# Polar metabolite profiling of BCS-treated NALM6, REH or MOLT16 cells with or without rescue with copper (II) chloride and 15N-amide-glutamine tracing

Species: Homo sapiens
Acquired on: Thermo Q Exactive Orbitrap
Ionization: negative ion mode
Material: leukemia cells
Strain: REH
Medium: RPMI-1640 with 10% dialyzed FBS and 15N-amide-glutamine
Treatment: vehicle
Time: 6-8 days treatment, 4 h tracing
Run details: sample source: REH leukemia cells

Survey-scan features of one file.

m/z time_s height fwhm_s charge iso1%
110.026 839 7.4e5 14 - -
685.099 839 3.6e5 12 1 30
146.048 839 2.4e5 17 - -
707.081 839 1.8e5 12 - -
86.025 839 1.5e5 302 - -
217.036 840 2.5e5 18 - -
335.063 842 6.7e5 15 - -
364.027 842 5.8e5 17 - -
273.063 842 2.8e5 15 - -
386.009 842 2.0e5 19 1 19
435.079 842 1.7e5 29 - -
308.027 845 3.1e5 14 1 10
275.042 845 2.0e5 18 - -
153.114 849 1.8e5 24 - -
347.027 870 1.0e6 18 1 14
380.048 871 1.5e5 55 - -
235.080 875 2.5e5 25 - -
369.199 878 1.9e5 16 - -
131.084 878 1.1e6 23 1 5
195.088 878 6.3e5 24 - -
178.061 878 3.0e5 26 - -
188.021 878 2.6e5 72 1 7
183.114 880 1.5e6 23 - -
138.095 880 3.1e5 23 - -
301.051 881 1.5e5 25 - -
205.096 883 2.0e5 24 - -
194.907 887 4.7e5 43 - -
116.930 890 3.9e5 44 - -
519.051 892 1.6e5 23 - -
254.983 898 3.3e5 15 1 9
214.001 907 9.8e5 126 - -
170.011 910 3.4e5 120 - -
145.016 920 9.3e5 35 - -
138.021 927 6.3e5 20 - -
298.914 930 1.7e5 219 - -
172.959 935 1.4e6 270 - -
154.949 935 6.1e5 268 - -
320.896 940 1.5e5 230 - -
128.037 941 6.3e5 15 - -
258.922 945 2.9e5 294 - -
378.989 947 3.2e5 18 1 18
213.983 947 1.3e6 35 1 7
167.977 950 1.5e5 22 1 12
145.016 952 7.2e5 12 - -
168.985 952 1.7e5 25 - -
322.981 952 1.5e5 19 - -
432.943 953 2.3e5 20 - -
129.021 953 8.3e5 12 - -
128.037 953 6.1e5 37 - -
426.956 953 1.5e5 20 - -
129.021 964 7.9e5 127 - -
141.003 966 2.5e5 19 - -
138.021 969 5.6e5 25 - -
335.009 969 1.7e5 20 1 15
145.016 970 7.5e5 23 - -
198.956 978 1.7e5 318 - -
138.021 986 5.5e5 8 - -
94.993 990 2.5e5 172 - -
363.978 992 4.3e5 20 1 14
138.021 1001 5.7e5 48 - -
381.989 1006 2.6e5 20 1 16
173.959 1014 1.5e5 265 - -
406.904 1018 2.4e5 161 - -
232.926 1023 3.1e5 234 - -
425.972 1033 1.6e5 19 1 17
401.961 1035 1.5e5 20 1 16
328.926 1048 3.5e5 221 - -
138.021 1054 5.2e5 22 - -
94.993 1062 3.3e5 71 - -
250.949 1064 2.5e5 204 - -
122.969 1065 2.7e5 193 - -
94.993 1071 3.6e5 19 - -
314.887 1080 2.0e5 192 - -
172.972 1102 1.9e5 199 - -
94.993 1105 3.9e5 25 - -
180.960 1105 1.8e5 224 - -
204.914 1108 1.9e5 230 - -
244.907 1113 2.0e5 113 - -
254.920 1113 1.9e5 122 - -
365.993 1114 3.0e5 24 1 16
94.993 1114 4.0e5 24 - -
154.961 1114 1.6e5 202 - -
310.878 1116 1.7e5 39 - -
246.931 1117 1.6e5 132 - -
350.871 1119 1.5e5 15 - -
80.012 1122 3.5e5 6 - -
140.980 1124 3.4e5 6 - -
99.008 1127 2.9e5 26 - -
838.392 1127 1.5e5 7 - -
931.193 1128 1.6e5 9 - -
909.037 1128 1.5e5 7 - -
124.003 1129 3.5e5 7 - -
101.990 1129 1.7e5 7 - -
860.716 1131 1.6e5 9 - -
200.959 1132 2.0e5 15 - -
898.706 1132 1.7e5 9 - -
199.172 1132 1.7e5 35 - -
697.107 1134 1.5e5 3 - -
803.071 1135 2.6e5 17 - -
99.007 1135 2.2e5 7 - -
